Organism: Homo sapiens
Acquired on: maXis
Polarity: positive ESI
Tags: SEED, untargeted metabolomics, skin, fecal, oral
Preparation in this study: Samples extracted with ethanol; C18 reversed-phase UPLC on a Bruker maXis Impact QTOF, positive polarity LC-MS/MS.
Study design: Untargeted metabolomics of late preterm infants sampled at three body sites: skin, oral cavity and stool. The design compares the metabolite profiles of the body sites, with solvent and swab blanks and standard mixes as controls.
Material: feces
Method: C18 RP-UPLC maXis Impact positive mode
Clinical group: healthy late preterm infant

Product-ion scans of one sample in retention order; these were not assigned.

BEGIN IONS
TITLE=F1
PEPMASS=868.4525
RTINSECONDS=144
213.126 14
245.189 39
323.201 100
324.205 23
353.212 31
371.222 26
389.233 28
440.191 11
533.278 77
534.282 22
551.289 44
552.294 14
569.300 75
570.304 19
END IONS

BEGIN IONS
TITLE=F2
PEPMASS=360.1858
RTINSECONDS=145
102.057 12
105.035 83
106.039 7
130.066 8
139.052 7
163.077 100
164.080 11
167.048 6
167.073 20
183.115 6
197.131 5
201.127 8
215.141 7
227.073 8
END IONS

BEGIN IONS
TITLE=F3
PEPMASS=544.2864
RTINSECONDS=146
116.073 7
144.104 7
191.089 14
211.110 20
213.126 100
214.130 16
219.082 26
233.080 7
240.136 7
268.169 17
300.160 11
332.168 27
337.109 86
338.112 15
END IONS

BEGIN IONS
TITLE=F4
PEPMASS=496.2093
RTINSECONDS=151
133.052 5
153.056 17
154.063 9
170.059 8
185.083 100
186.087 12
194.060 5
197.083 6
209.083 10
227.095 7
281.107 6
283.157 7
302.156 9
350.174 5
END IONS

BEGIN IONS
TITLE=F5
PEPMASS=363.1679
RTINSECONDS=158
105.035 1
163.076 1
166.125 3
184.135 2
185.140 1
261.067 1
305.161 31
306.167 4
307.167 1
363.168 100
END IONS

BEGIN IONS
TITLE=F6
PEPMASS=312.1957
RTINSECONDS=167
98.099 6
105.035 41
108.083 3
116.072 3
125.109 20
141.142 3
149.061 100
150.064 5
153.103 6
166.034 3
169.137 5
181.097 2
215.139 3
265.102 2
END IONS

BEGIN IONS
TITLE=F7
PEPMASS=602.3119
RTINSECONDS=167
213.127 29
217.121 100
227.104 20
245.115 14
255.099 27
273.111 20
279.175 11
357.187 48
358.188 13
365.143 15
387.197 14
405.205 14
423.221 11
599.305 15
END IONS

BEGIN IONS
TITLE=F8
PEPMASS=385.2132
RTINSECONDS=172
87.047 29
89.062 50
103.041 100
128.108 7
130.087 9
131.072 13
133.088 41
183.117 8
209.134 11
213.164 8
223.150 7
229.160 7
251.181 6
383.219 8
END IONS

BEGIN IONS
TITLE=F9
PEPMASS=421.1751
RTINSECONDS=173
129.104 1
175.089 2
203.084 2
245.095 1
305.161 5
363.168 47
364.172 8
365.173 1
419.239 1
421.175 100
END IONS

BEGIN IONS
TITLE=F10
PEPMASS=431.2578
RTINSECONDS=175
86.098 94
151.041 26
155.124 13
157.137 44
158.122 15
173.131 30
183.115 25
185.131 19
201.126 100
202.128 17
203.143 28
215.144 18
229.122 66
303.089 29
END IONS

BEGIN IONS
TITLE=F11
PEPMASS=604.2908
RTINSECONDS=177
164.109 12
196.136 26
217.122 49
230.142 11
244.101 9
245.117 17
273.113 33
279.175 17
357.187 100
358.191 25
387.199 24
405.209 28
423.221 16
567.266 9
END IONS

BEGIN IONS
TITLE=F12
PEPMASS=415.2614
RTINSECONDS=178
87.045 5
89.062 100
90.065 7
123.119 11
133.089 83
134.092 5
145.053 8
159.068 10
177.115 18
202.111 19
216.126 22
217.128 3
227.101 3
239.130 5
END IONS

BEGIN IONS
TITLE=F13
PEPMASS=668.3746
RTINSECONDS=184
196.136 14
213.127 14
230.143 12
277.196 60
278.198 12
305.192 34
307.208 21
309.188 10
335.204 14
422.274 100
423.278 19
434.273 14
452.285 38
453.289 10
END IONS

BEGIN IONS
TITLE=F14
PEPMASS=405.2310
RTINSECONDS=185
86.099 4
88.042 5
98.099 17
103.041 6
144.105 100
145.107 7
228.127 11
246.138 81
247.143 9
249.120 3
256.194 3
265.161 9
283.172 4
405.230 2
END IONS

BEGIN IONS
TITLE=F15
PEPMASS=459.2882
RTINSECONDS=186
87.046 9
89.061 100
90.066 4
107.072 5
131.072 4
133.088 92
134.091 5
177.115 21
178.119 3
204.089 2
213.095 3
221.141 2
239.152 2
358.191 2
END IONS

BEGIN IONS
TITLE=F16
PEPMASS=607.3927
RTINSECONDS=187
116.073 5
169.136 29
170.139 4
197.132 75
198.135 9
213.127 100
214.130 12
296.202 86
297.205 15
312.198 5
367.277 12
395.272 31
396.275 7
607.394 7
END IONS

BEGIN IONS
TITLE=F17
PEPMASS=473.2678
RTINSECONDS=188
89.061 30
103.040 41
133.088 23
150.094 56
198.116 35
210.117 25
216.126 100
288.129 15
313.161 17
336.150 21
387.198 80
388.202 18
417.210 13
435.219 28
END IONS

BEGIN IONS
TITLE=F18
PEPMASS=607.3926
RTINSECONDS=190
116.072 5
169.136 25
197.131 71
198.135 8
213.126 100
214.130 13
296.201 85
297.205 15
312.196 6
367.276 10
395.273 30
396.275 7
492.327 4
607.393 6
END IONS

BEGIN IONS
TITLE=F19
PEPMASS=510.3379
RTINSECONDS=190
116.072 9
169.136 58
170.139 7
171.152 7
197.131 100
198.134 11
199.146 7
215.142 5
267.161 6
296.202 65
297.204 12
395.272 13
451.223 28
452.226 6
END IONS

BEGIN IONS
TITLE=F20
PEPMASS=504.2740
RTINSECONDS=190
89.063 9
103.041 100
126.056 12
131.072 9
133.088 13
147.067 23
204.090 9
212.133 8
230.143 14
258.115 9
267.160 10
325.217 11
451.224 27
502.298 11
END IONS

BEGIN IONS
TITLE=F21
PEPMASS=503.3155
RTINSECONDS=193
86.099 2
87.046 7
89.061 100
90.065 6
131.072 3
133.088 94
134.090 9
175.099 3
177.115 28
178.120 3
221.140 4
258.112 5
343.207 3
END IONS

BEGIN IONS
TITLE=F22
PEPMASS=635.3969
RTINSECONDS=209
87.046 6
89.061 76
103.040 6
131.073 8
133.088 100
134.092 6
175.098 6
177.114 34
178.119 5
213.126 4
221.140 8
291.122 4
321.135 4
323.151 3
END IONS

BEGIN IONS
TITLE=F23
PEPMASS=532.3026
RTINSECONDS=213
126.024 45
157.103 12
208.067 27
211.150 12
225.166 13
227.146 21
253.163 16
317.231 33
335.242 100
336.244 28
353.254 19
460.259 87
461.262 27
478.270 32
END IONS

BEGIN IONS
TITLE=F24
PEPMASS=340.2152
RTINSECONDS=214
58.043 8
73.030 26
86.098 11
89.061 53
105.035 100
109.068 17
125.060 9
133.087 19
135.082 14
163.078 74
181.051 13
184.135 9
202.134 8
228.116 7
END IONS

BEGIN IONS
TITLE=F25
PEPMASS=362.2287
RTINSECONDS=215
58.045 8
73.030 39
80.056 13
87.046 12
89.061 100
90.065 5
102.070 17
107.071 5
124.083 15
133.088 71
156.083 6
163.077 7
177.115 16
184.044 14
END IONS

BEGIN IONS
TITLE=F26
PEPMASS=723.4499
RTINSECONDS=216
87.046 10
89.061 56
90.065 3
103.041 6
131.072 7
133.088 100
134.091 6
147.066 2
175.099 7
177.115 39
178.119 4
221.142 8
265.170 3
723.447 4
END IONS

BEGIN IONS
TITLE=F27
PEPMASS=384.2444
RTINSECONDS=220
58.044 5
73.031 35
80.057 15
87.047 14
89.062 100
90.065 4
102.070 24
107.073 4
111.075 5
115.079 4
124.083 14
133.088 63
146.097 3
177.115 15
END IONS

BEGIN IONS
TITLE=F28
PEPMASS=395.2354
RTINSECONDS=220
73.031 14
80.056 8
87.046 9
89.062 100
90.064 5
102.070 14
107.073 5
124.084 8
131.074 4
133.089 76
134.092 5
144.080 5
177.116 32
221.143 6
END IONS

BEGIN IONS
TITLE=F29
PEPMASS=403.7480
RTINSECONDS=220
89.062 100
133.088 90
156.084 37
161.065 17
177.114 32
183.094 19
207.058 20
233.076 21
240.117 22
251.085 33
259.211 17
277.104 32
285.193 21
381.204 26
END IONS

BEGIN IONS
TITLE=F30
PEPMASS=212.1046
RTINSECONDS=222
77.041 7
95.051 9
105.036 100
106.040 10
149.063 54
150.066 7
END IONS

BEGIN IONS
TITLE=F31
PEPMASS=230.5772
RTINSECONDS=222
77.042 6
95.051 10
105.036 100
106.040 10
149.063 62
150.066 8
160.995 8
163.032 4
179.005 19
181.043 2
197.016 33
198.020 4
215.028 50
216.031 4
END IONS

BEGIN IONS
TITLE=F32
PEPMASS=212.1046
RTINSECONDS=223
77.041 7
95.051 9
105.036 100
106.040 10
149.063 50
150.066 6
END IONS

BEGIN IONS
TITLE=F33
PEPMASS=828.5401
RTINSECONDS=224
87.047 6
89.062 48
131.074 8
133.089 100
134.093 8
175.101 9
177.116 48
178.119 5
221.144 11
265.170 5
309.198 4
811.512 20
812.514 10
828.540 33
END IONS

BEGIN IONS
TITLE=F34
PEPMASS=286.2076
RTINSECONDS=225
85.031 100
86.032 3
97.104 4
125.097 2
144.105 15
145.104 2
227.132 10
286.205 17
END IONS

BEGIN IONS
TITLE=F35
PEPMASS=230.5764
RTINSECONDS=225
77.039 4
95.051 12
105.036 100
106.041 12
117.004 3
149.062 62
150.065 9
160.993 4
163.030 7
179.004 22
197.017 34
198.017 4
215.026 52
216.031 6
END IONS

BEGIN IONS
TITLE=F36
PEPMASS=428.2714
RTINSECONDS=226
58.045 4
73.031 26
80.057 17
87.046 15
89.062 100
90.065 5
102.070 33
111.076 5
124.083 22
131.072 4
133.089 84
134.092 5
146.097 5
177.116 19
END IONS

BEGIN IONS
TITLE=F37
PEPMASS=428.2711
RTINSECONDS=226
58.045 6
73.031 26
80.057 16
87.046 15
89.062 100
90.065 6
102.070 23
103.041 4
107.072 4
111.075 6
124.083 18
133.089 75
134.092 6
177.115 20
END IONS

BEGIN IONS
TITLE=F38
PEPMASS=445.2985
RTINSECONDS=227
80.057 5
87.046 4
89.061 31
102.070 4
103.041 22
124.085 5
133.089 38
144.080 5
145.104 4
177.116 19
213.168 5
233.082 100
234.086 14
251.084 5
END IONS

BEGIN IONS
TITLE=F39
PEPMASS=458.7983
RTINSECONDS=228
73.031 13
80.057 10
87.046 8
89.062 78
102.070 22
124.083 17
133.088 100
134.092 7
144.080 7
146.097 8
155.103 8
177.115 45
221.142 7
457.242 6
END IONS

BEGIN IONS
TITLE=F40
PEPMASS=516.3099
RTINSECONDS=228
126.024 46
145.104 10
159.120 15
161.136 17
199.152 16
208.068 28
213.167 10
227.148 8
319.248 15
337.260 41
338.263 11
462.277 100
463.280 29
464.279 9
END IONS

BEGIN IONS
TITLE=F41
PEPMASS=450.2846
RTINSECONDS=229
58.045 5
73.030 26
80.057 16
87.046 14
89.062 100
90.065 7
102.070 26
111.076 5
124.083 18
133.088 74
134.092 6
146.096 5
155.101 5
177.116 24
END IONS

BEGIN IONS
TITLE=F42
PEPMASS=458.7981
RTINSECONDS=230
73.031 9
80.056 7
87.046 10
89.062 96
90.065 5
102.070 21
103.040 8
124.083 18
131.073 5
133.088 100
146.097 6
155.101 8
177.115 36
221.143 6
END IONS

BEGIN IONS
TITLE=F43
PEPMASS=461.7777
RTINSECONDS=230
73.030 16
80.057 15
87.047 15
89.062 97
102.069 17
103.041 11
124.083 19
126.024 13
133.088 100
134.091 8
144.082 9
159.120 8
177.115 45
221.143 14
END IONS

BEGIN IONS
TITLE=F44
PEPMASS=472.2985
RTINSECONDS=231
73.031 24
80.057 23
87.046 16
89.061 100
90.065 6
102.070 29
111.075 6
124.084 25
133.088 100
134.092 8
146.096 7
155.101 7
156.084 6
177.115 30
END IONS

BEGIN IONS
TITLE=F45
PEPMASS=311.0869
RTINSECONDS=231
92.051 19
108.046 35
127.052 4
141.056 3
154.064 10
155.071 8
156.014 41
156.080 100
157.083 6
173.061 7
218.027 8
230.084 4
245.108 12
311.087 20
END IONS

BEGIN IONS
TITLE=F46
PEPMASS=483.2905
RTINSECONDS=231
89.062 89
102.069 20
124.083 17
133.088 100
177.116 42
209.136 15
227.147 19
317.232 26
335.243 70
336.247 17
353.254 19
410.279 46
411.281 15
428.290 22
END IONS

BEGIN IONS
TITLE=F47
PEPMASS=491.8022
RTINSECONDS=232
87.046 9
89.061 64
102.070 15
124.083 12
133.089 100
144.080 16
155.102 10
166.092 10
177.116 50
221.142 14
251.086 7
277.101 7
281.231 9
469.257 10
END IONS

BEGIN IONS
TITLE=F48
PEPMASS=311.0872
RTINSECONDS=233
92.052 23
108.046 42
110.062 4
141.056 4
154.064 12
155.072 8
156.014 40
156.080 100
157.083 7
173.061 8
218.027 7
230.084 5
245.108 11
311.087 16
END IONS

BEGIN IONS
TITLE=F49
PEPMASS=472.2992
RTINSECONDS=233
73.031 22
80.057 18
87.046 15
89.062 100
102.070 26
103.042 12
124.083 25
133.089 100
145.104 11
146.095 12
147.118 11
157.104 9
177.115 30
253.200 20
END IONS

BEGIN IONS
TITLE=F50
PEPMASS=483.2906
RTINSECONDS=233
80.057 15
89.062 72
102.070 22
133.088 100
177.116 32
209.135 16
227.147 18
305.217 19
317.234 23
335.243 58
336.246 19
353.256 17
410.279 38
428.289 20
END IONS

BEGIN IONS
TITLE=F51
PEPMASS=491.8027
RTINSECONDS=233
73.031 13
80.057 15
87.046 12
89.062 86
102.070 28
103.040 4
124.084 25
126.024 5
131.073 6
133.088 100
146.097 7
155.103 10
177.116 29
221.143 5
END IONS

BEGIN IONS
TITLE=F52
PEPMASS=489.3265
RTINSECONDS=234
73.030 17
80.058 16
87.046 16
89.062 100
102.069 31
103.041 52
124.082 19
131.073 8
133.088 85
175.099 8
177.116 34
199.092 11
297.228 14
486.315 10
END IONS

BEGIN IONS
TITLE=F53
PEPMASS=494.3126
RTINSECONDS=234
73.031 21
80.057 15
87.046 14
89.062 100
102.070 32
111.076 8
124.083 25
126.025 6
133.089 99
134.091 7
146.097 10
155.102 6
177.115 31
297.227 7
END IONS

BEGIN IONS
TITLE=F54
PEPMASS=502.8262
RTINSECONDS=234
73.030 7
80.057 11
87.047 12
89.062 78
102.070 17
124.083 14
133.088 100
134.092 7
144.080 13
146.096 6
155.103 10
177.116 40
221.142 10
501.270 7
END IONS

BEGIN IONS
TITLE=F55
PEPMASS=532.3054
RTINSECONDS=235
126.024 73
208.068 27
209.136 33
227.147 42
317.233 28
333.228 56
335.243 100
336.247 27
351.239 52
353.255 44
460.261 64
461.266 22
478.273 38
494.268 22
END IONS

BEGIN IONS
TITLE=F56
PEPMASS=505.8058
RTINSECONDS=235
73.031 8
80.056 8
87.047 10
89.062 79
102.070 15
124.083 15
133.089 100
138.058 20
144.077 12
168.067 8
177.115 35
204.091 8
221.142 9
297.228 8
END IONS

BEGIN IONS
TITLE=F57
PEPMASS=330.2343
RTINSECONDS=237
67.057 6
81.072 3
85.031 5
105.035 15
107.089 2
109.103 100
110.107 7
127.114 32
144.104 11
145.053 3
149.063 50
150.067 3
271.161 7
330.234 48
END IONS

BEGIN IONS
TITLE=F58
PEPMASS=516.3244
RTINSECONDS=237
89.061 100
102.070 35
124.083 25
126.024 70
133.088 93
159.119 26
161.135 33
177.116 28
199.152 43
208.068 35
319.248 24
337.259 53
462.276 100
463.281 34
END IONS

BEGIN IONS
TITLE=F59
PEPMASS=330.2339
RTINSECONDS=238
67.056 5
81.073 3
85.030 5
105.036 10
109.103 100
110.107 8
127.114 31
128.117 4
144.104 13
145.050 2
149.062 40
150.064 3
271.160 6
330.234 41
END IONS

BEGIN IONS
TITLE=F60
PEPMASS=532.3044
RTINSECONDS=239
126.024 54
208.067 25
211.151 12
227.147 21
229.163 17
253.163 17
317.232 33
335.242 100
336.246 26
353.254 37
460.260 84
461.264 26
478.270 57
479.275 16
END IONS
